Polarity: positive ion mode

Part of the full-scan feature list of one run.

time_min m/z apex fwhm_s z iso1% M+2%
14.27 181.120 2.2e1 4 - - -
14.28 584.421 7.1e1 4 - - -
14.28 167.105 3.8e1 7 - - -
14.28 649.412 3.5e1 5 - - -
14.28 625.316 3.2e1 6 - - -
14.29 674.409 2.7e1 5 - - -
14.29 654.413 2.2e1 4 - - -
14.30 365.248 2.4e1 5 - - -
14.30 399.255 2.2e1 2 - - -
14.31 598.393 4.4e1 5 - - -
14.31 140.995 3.9e1 65 - - -
14.33 243.886 4.1e1 13 - - -
14.33 632.412 2.3e1 2 - - -
14.33 839.480 1.9e1 9 - - -
14.34 184.986 6.4e1 15 - - -
14.36 112.518 2.3e1 5 - - -
14.38 115.968 1.9e1 3 - - -
14.39 483.267 3.7e1 7 - - -
14.41 101.071 2.4e1 5 - - -
14.41 245.880 2.3e1 7 - - -
14.43 449.255 2.7e1 2 - - -
14.43 639.117 2.3e1 6 - - -
14.44 313.268 2.8e1 4 - - -
14.44 243.881 4.5e1 7 - - -
14.44 540.191 4.3e1 9 - - -
14.44 312.261 3.4e1 14 - - -
14.44 617.407 2.8e1 6 - - -
14.46 270.598 3.1e1 11 - - -
14.46 245.885 2.1e1 4 - - -
14.47 527.224 2.1e1 6 - - -
14.48 367.188 3.4e1 7 - - -
14.48 599.398 2.2e1 3 - - -
14.49 186.982 2.7e1 4 - - -
14.49 1021.442 2.5e1 4 - - -
14.51 291.608 2.2e1 5 - - -
14.51 536.514 2.2e1 2 - - -
14.51 764.457 2.1e1 6 - - -
14.52 184.985 6.1e1 20 - - -
14.52 243.886 4.1e1 8 - - -
14.52 271.595 2.6e1 8 - - -
14.54 639.127 2.1e1 4 - - -
14.54 600.410 1.9e1 4 - - -
14.55 271.591 2.0e1 4 - - -
14.56 506.258 8.4e1 6 - - -
14.56 141.983 4.5e1 17 - - -
14.57 542.193 2.5e1 5 - - -
14.58 483.269 5.4e1 19 - - -
14.58 763.451 3.0e1 3 - - -
14.58 511.222 2.1e1 15 - - -
14.58 606.588 2.0e1 11 - - -
14.58 638.436 1.9e1 6 - - -
14.59 271.093 5.8e1 14 - - -
14.59 506.476 2.7e1 8 1 44 -
14.60 312.255 3.2e1 4 - - -
14.60 542.184 3.2e1 7 - - -
14.60 527.230 2.8e1 8 - - -
14.60 685.108 2.6e1 4 - - -
14.60 321.191 1.9e1 5 - - -
14.60 140.998 3.4e1 5 - - -
14.60 966.543 2.6e1 5 - - -
14.61 243.885 4.5e1 10 - - -
14.61 1021.459 2.5e1 24 - - -
14.61 337.269 2.3e1 5 - - -
14.61 594.604 1.8e1 7 - - -
14.63 290.604 3.0e1 6 - - -
14.63 562.522 1.9e1 5 - - -
14.64 143.957 4.4e1 4 - - -
14.64 352.314 2.1e1 5 - - -
14.65 724.367 3.7e1 4 - - -
14.65 721.359 3.5e1 5 - - -
14.65 668.346 3.1e1 4 - - -
14.65 655.346 5.4e1 5 - - -
14.65 617.412 4.6e1 3 - - -
14.65 367.623 4.3e1 3 - - -
14.65 636.300 4.2e1 4 - - -
14.65 388.135 3.2e1 5 2 38 -
14.65 245.876 2.6e1 8 - - -
14.65 594.595 2.2e1 5 - - -
14.66 737.362 5.5e1 3 - - -
14.66 780.255 3.1e1 3 - - -
14.66 576.549 2.2e1 3 - - -
14.67 312.261 3.6e1 7 - - -
14.67 624.808 2.6e1 6 - - -
14.67 705.375 2.4e1 3 1 67 -
14.67 588.236 2.3e1 3 - - -
14.68 497.306 4.4e1 11 1 34 -
14.68 600.415 3.2e1 6 - - -
14.68 1022.467 2.1e1 2 - - -
14.68 431.229 2.1e1 5 - - -
14.69 599.404 4.2e1 10 - - -
14.69 811.368 3.2e1 8 - - -
14.69 616.405 2.6e1 7 - - -
14.69 685.126 2.6e1 8 - - -
14.69 633.420 2.4e1 4 - - -
14.70 673.422 4.7e1 3 - - -
14.70 383.183 4.5e1 11 2 61 -
14.70 145.956 2.6e1 14 - - -
14.70 431.220 1.9e1 5 - - -
14.71 728.478 2.0e1 7 - - -
14.71 271.090 4.9e1 10 1 27 -
14.71 691.440 3.4e1 9 - - -
14.71 554.565 1.8e1 10 - - -
14.71 578.193 1.8e1 6 - - -
14.72 542.199 3.3e1 7 - - -
14.73 691.433 3.7e1 10 - - -
14.73 592.560 1.9e1 4 - - -
14.74 568.580 2.3e1 4 - - -
14.74 142.993 2.3e1 5 - - -
14.74 648.633 2.1e1 10 - - -
14.74 537.182 2.0e1 6 - - -
14.74 574.537 1.9e1 6 - - -
14.74 496.478 1.9e1 7 - - -
14.75 482.465 2.3e1 11 - - -
14.75 578.559 2.3e1 6 - - -
14.75 594.584 2.1e1 3 - - -
14.75 620.609 1.9e1 9 - - -
14.76 673.430 8.1e1 5 - - -
14.76 449.258 6.0e1 33 - - -
14.76 508.275 4.1e1 9 - - -
14.76 524.521 2.3e1 9 - - -
14.76 634.623 1.9e1 5 - - -
14.76 733.436 5.4e1 5 - - -
14.76 743.432 4.6e1 4 - - -
14.76 559.393 2.4e1 3 - - -
14.76 376.317 2.3e1 2 - - -
14.76 622.620 2.1e1 4 - - -
14.76 692.446 2.0e1 6 - - -
14.76 223.985 2.0e1 5 - - -
14.77 733.425 4.9e1 6 - - -
14.77 989.530 3.2e1 6 1 56 -
14.77 582.591 2.5e1 3 - - -
14.77 689.484 2.4e1 3 - - -
14.78 873.515 8.2e1 6 1 51 -
14.78 271.094 5.6e1 7 - - -
14.78 483.276 4.1e1 10 - - -
14.78 625.319 3.5e1 10 - - -
14.78 509.423 3.0e1 2 - - -
14.78 674.425 2.8e1 8 - - -
14.78 512.223 2.1e1 5 - - -
14.78 562.530 2.0e1 7 - - -
14.79 467.271 7.2e1 15 - - -
14.79 302.976 6.2e1 13 - - -
14.79 1023.457 3.1e1 6 - - -
14.80 314.275 6.3e1 8 - - -
14.80 243.886 5.8e1 7 - - -
14.80 767.442 3.5e1 7 - - -
14.80 270.598 2.9e1 7 - - -
14.80 608.610 2.8e1 18 - - -
14.80 590.561 2.6e1 7 - - -
14.80 578.194 2.4e1 6 - - -
14.81 494.472 3.0e1 4 - - -
14.81 538.527 2.2e1 11 - - -
14.81 580.197 2.1e1 5 - - -
14.82 967.541 2.9e1 3 - - -
14.82 468.272 2.7e1 5 - - -
14.82 527.230 2.5e1 7 - - -
14.82 548.506 2.0e1 8 - - -
14.82 290.609 2.7e1 13 - - -
14.82 620.603 2.5e1 8 - - -
14.82 564.551 2.4e1 4 - - -
14.82 640.132 2.1e1 4 - - -
14.83 542.190 4.2e1 9 - - -
14.83 485.286 4.2e1 15 - - -
14.83 636.627 2.3e1 7 - - -
14.83 526.529 2.1e1 5 - - -
14.83 602.555 2.0e1 5 - - -
14.83 142.985 1.9e1 4 - - -
14.84 467.269 7.7e1 10 - - -
14.84 520.482 2.8e1 11 - - -
14.85 314.278 6.2e1 5 1 26 -
14.85 600.413 2.9e1 6 - - -
14.85 624.645 2.2e1 6 - - -
14.85 633.603 1.9e1 5 - - -
14.86 284.909 3.6e1 3 - - -
14.86 522.494 2.6e1 11 - - -
14.86 245.881 2.6e1 6 - - -
14.86 606.590 2.5e1 10 - - -
14.86 496.483 2.0e1 4 - - -
14.86 646.615 2.0e1 5 - - -
14.87 639.126 3.1e1 10 - - -
14.87 633.412 2.7e1 10 - - -
14.87 546.499 2.3e1 3 - - -
14.87 990.546 2.0e1 7 - - -
14.87 967.556 3.2e1 5 - - -
14.87 524.506 2.4e1 4 - - -
14.87 291.612 2.1e1 3 - - -
14.88 767.454 3.1e1 5 1 49 -
14.88 433.231 2.4e1 5 - - -
14.88 548.519 2.4e1 6 - - -
14.88 265.254 2.0e1 4 - - -
14.89 641.120 3.0e1 9 - - -
14.89 550.535 2.8e1 6 - - -
14.89 578.566 2.4e1 3 - - -
14.89 646.628 2.3e1 5 - - -
14.89 580.202 1.9e1 3 - - -
14.90 182.962 3.5e1 16 - - -
14.90 554.568 2.8e1 5 - - -
14.90 616.408 2.7e1 9 - - -
14.90 639.132 2.6e1 3 - - -
14.90 562.525 2.6e1 5 - - -
